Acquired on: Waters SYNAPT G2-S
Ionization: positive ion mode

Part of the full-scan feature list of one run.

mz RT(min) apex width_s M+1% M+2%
145.930 5.41 3.5e2 44 - -
485.235 5.41 2.5e2 28 - -
223.094 5.47 3.2e3 25 - -
471.165 5.47 2.8e3 33 - -
449.183 5.47 2.6e3 15 - -
239.058 5.47 9.6e2 40 - -
505.140 5.47 6.9e2 36 - -
247.133 5.53 2.8e3 20 - -
407.130 5.53 2.6e3 15 - -
305.147 5.53 2.5e3 23 - -
112.957 5.53 9.7e2 148 - -
141.985 5.53 4.8e2 36 - -
259.134 5.53 3.7e2 20 - -
243.138 5.53 3.1e2 20 - -
133.065 5.61 2.3e3 25 - -
147.080 5.61 9.4e2 25 - -
245.077 5.67 1.8e3 36 - -
141.959 5.67 1.1e3 81 - -
115.965 5.67 9.5e2 68 - -
142.967 5.67 7.5e2 161 - -
345.188 5.74 3.4e3 25 - -
341.121 5.74 3.2e3 42 - -
513.176 5.74 1.8e3 20 - -
201.956 5.74 8.1e2 153 - -
269.137 5.80 1.7e3 25 - -
223.132 5.88 2.8e3 12 - -
289.103 5.88 2.4e3 45 - -
383.167 5.88 1.2e3 25 - -
305.184 5.88 1.2e3 24 - -
428.160 5.88 1.2e3 24 - -
301.075 5.88 1.1e3 60 - -
413.265 5.94 2.9e3 37 - -
419.204 5.94 2.4e3 24 - -
343.190 5.94 2.1e3 32 - -
209.117 5.94 2.1e3 37 - -
347.077 6.00 3.2e3 24 - -
531.163 6.00 2.8e3 25 - -
385.148 6.00 2.5e3 34 - -
309.131 6.00 2.3e3 41 - -
183.118 6.00 2.1e3 66 - -
